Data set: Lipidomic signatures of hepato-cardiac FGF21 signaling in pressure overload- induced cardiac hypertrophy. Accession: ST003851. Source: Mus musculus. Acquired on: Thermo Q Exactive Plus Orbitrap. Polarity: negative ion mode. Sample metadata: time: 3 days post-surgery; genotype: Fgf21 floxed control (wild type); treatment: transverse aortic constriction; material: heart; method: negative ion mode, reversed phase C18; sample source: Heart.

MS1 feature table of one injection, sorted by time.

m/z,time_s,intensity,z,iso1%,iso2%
779.5995,886,1.4e5,1,63,-
652.6263,888,6.3e4,-,-,-
720.6523,888,7.5e4,1,51,-
1467.9349,889,9.5e4,1,85,-
1012.7748,890,1.3e5,1,68,-
762.6237,890,2.8e5,1,48,-
806.6194,890,1.4e5,1,46,-
748.5869,890,8.8e4,-,-,-
1443.9339,890,7.9e4,1,75,-
287.0127,890,6.0e4,-,-,-
648.6228,891,1.0e5,-,-,-
1028.7707,891,9.8e4,1,55,-
212.9973,891,8.1e4,-,-,-
748.5562,891,7.9e4,-,-,-
245.0042,891,7.0e4,-,-,-
569.0241,891,6.3e4,-,-,-
517.0307,891,5.8e4,-,-,-
365.0047,892,6.0e4,-,-,-
403.0217,892,6.3e4,-,-,-
682.6365,893,7.1e4,-,-,-
545.0257,893,6.2e4,-,-,-
245.0039,894,6.1e4,-,-,-
473.2832,894,1.5e5,-,-,-
720.6522,895,1.1e5,1,52,-
817.6524,896,7.9e4,1,59,-
297.1628,896,5.9e4,-,-,-
429.0171,897,5.9e4,-,-,-
1011.7655,898,7.0e4,-,-,-
245.8947,899,1.3e5,-,-,-
277.8750,899,9.3e4,-,-,-
244.8971,899,8.5e4,-,-,-
171.8842,899,6.6e4,-,-,-
219.8748,899,6.3e4,-,-,-
1037.7811,899,6.2e4,1,78,-
243.9529,900,2.8e5,-,-,-
192.8554,900,2.3e5,-,-,-
217.8777,900,2.0e5,-,-,-
216.8798,900,1.8e5,-,-,-
161.9124,900,1.8e5,-,-,-
340.9409,900,1.6e5,-,-,-
153.8674,900,1.3e5,-,-,-
215.8454,900,1.1e5,-,-,-
170.8321,900,1.1e5,-,-,-
189.8605,900,9.0e4,-,-,-
167.8333,900,8.6e4,-,-,-
168.8351,900,8.3e4,-,-,-
1393.9183,900,7.6e4,1,97,-
155.8644,900,7.5e4,-,-,-
217.9005,900,7.3e4,-,-,-
174.8599,900,6.8e4,-,-,-
172.8291,900,6.5e4,-,-,-
339.2006,900,2.6e5,1,18,-
1056.8024,900,2.0e5,1,67,25
194.9050,900,1.5e5,-,-,-
234.8196,900,1.2e5,-,-,-
326.1884,900,8.7e4,-,-,-
180.8585,900,8.2e4,-,-,-
216.8532,900,7.1e4,-,-,-
178.8578,900,6.0e4,-,-,-
222.8839,901,2.5e5,-,-,-
1443.9349,901,1.7e5,1,86,-
1467.9318,902,9.0e4,1,80,-
722.4720,904,1.2e5,2,124,-
779.5812,907,7.8e4,1,58,-
879.4594,908,6.0e4,1,51,-
1433.9500,908,9.7e4,1,92,45
696.6521,908,7.4e4,-,-,-
772.4872,910,7.0e4,2,106,-
760.4877,910,2.6e5,2,101,-
269.1314,911,5.9e4,-,-,-
481.3327,911,6.7e4,-,-,-
258.9009,912,2.0e5,-,-,-
201.8582,912,1.4e5,-,-,-
581.5269,912,1.2e5,-,-,-
212.9102,912,1.1e5,-,-,-
234.8196,912,7.7e4,-,-,-
473.2829,913,1.5e5,1,31,-
805.6244,913,6.5e4,1,51,-
1483.9647,914,8.3e4,1,86,-
1443.9313,914,6.1e4,-,-,-
735.4798,914,1.8e5,2,95,-
710.4716,914,1.7e5,2,91,-
1013.7792,915,6.8e4,1,69,-
1476.4214,918,1.5e5,2,133,-
232.9616,919,2.5e5,-,-,-
695.4662,919,5.8e4,-,-,-
1156.3307,919,1.4e5,-,-,-
1156.8322,919,9.0e4,-,-,-
651.0284,919,5.9e4,-,-,-
722.6671,921,1.9e5,1,47,-
1409.9497,924,9.3e4,1,108,41
761.4951,924,2.3e5,2,80,-
209.0036,926,6.4e4,-,-,-
218.9879,927,1.0e5,-,-,-
234.8195,927,9.5e4,-,-,-
269.1314,927,5.8e4,-,-,-
1461.9808,928,2.1e5,1,73,38
204.9885,928,5.9e4,-,-,-
273.0169,928,7.9e4,-,-,-
212.9972,928,6.1e4,-,-,-
258.9008,929,2.7e5,-,-,-
201.8581,929,2.1e5,-,-,-
212.9101,929,1.5e5,-,-,-
609.5577,929,1.3e5,1,40,-
180.9883,929,9.7e4,-,-,-
198.8635,929,9.2e4,-,-,-
259.9010,929,6.7e4,-,-,-
369.0362,929,6.0e4,-,-,-
487.0203,929,7.6e4,-,-,-
222.9993,929,6.3e4,-,-,-
569.0237,929,5.8e4,-,-,-
308.9981,930,6.7e4,-,-,-
353.0047,930,5.9e4,-,-,-
1455.9669,933,2.3e5,1,103,50
1481.9833,933,9.6e4,1,108,70
711.4792,934,1.0e5,2,67,-
920.7719,934,6.4e4,1,57,-
1478.4382,935,8.5e4,2,113,-
1471.9620,935,2.8e5,1,102,-
232.9617,935,6.8e4,-,-,-
495.0288,935,6.4e4,-,-,-
481.3326,936,9.9e4,-,-,-
833.4748,936,8.4e4,-,-,-
1491.9491,936,5.8e4,-,-,-
946.7875,937,1.4e5,1,53,-
1188.3567,939,5.9e4,-,-,-
579.0279,941,6.7e4,-,-,-
1411.9663,942,8.9e4,1,93,55
1437.9815,942,1.7e5,1,95,43
1198.8793,943,1.5e5,1,95,41
862.6858,943,8.9e4,1,64,-
1224.8951,943,8.2e4,1,81,47
153.8673,945,6.5e4,-,-,-
497.0247,945,6.0e4,-,-,-
199.8502,946,7.7e4,-,-,-
1407.9715,947,1.3e5,1,83,37
1433.9866,947,8.5e4,1,97,-
1373.9498,947,6.2e4,1,98,-
1242.9054,948,7.7e4,-,-,-
1457.9844,950,1.7e5,1,88,49
712.4877,950,6.7e4,1,51,-
1399.9652,951,2.7e5,1,91,43
423.0080,952,8.1e4,-,-,-
738.5033,954,2.1e5,2,93,-
1484.0009,954,1.8e5,1,79,42
1413.9823,957,6.9e4,1,93,-
216.8532,958,6.2e4,-,-,-
1101.8309,958,1.0e5,1,37,-
948.8036,958,9.3e4,1,55,-
194.9050,960,1.1e5,-,-,-
1439.9970,960,8.9e4,1,119,56
177.8589,960,7.5e4,-,-,-
1466.0121,961,1.7e5,1,96,38
1100.8279,961,1.5e5,-,-,-
180.8585,961,1.3e5,-,-,-
974.8197,961,1.2e5,-,-,-
724.4868,961,8.4e4,-,-,-
174.8598,961,7.0e4,-,-,-
261.9143,961,5.9e4,-,-,-
161.9124,961,2.1e5,-,-,-
198.8636,961,2.0e5,-,-,-
170.8321,961,1.8e5,-,-,-
189.8605,961,1.8e5,-,-,-
167.8332,961,1.6e5,-,-,-
168.8351,961,1.3e5,-,-,-
172.8291,961,9.7e4,-,-,-
219.8747,961,8.8e4,-,-,-
164.8383,961,8.1e4,-,-,-
218.8770,961,7.3e4,-,-,-
433.0119,961,7.1e4,-,-,-
194.8525,961,6.3e4,-,-,-
217.8777,962,2.7e5,-,-,-
340.9408,962,1.3e5,-,-,-
199.8503,962,1.2e5,-,-,-
215.8453,962,1.2e5,-,-,-
1226.9108,962,1.1e5,1,84,-
221.8292,962,7.6e4,-,-,-
218.8752,962,6.8e4,-,-,-
220.8725,962,6.1e4,-,-,-
244.8970,963,1.8e5,-,-,-
171.8842,963,1.1e5,-,-,-
256.9065,963,6.3e4,-,-,-
220.8324,963,6.3e4,-,-,-
1409.9865,964,5.8e4,1,100,56
200.1185,965,7.4e4,-,-,-
305.0233,966,6.0e4,-,-,-
1436.0018,967,7.3e4,1,105,55
726.5033,969,8.1e4,2,99,-
1486.0167,970,1.0e5,1,96,47
713.4957,970,7.1e4,2,97,-
325.1807,971,6.2e4,-,-,-
988.8354,972,6.7e4,-,-,-
178.8577,976,8.0e4,-,-,-
739.0050,977,9.2e4,-,-,-
1443.0148,977,5.8e4,-,-,-
739.5110,978,1.7e5,2,73,-
164.8383,978,1.6e5,-,-,-
160.9726,978,1.2e5,-,-,-
723.4797,978,1.2e5,2,98,-
197.9623,978,9.2e4,-,-,-
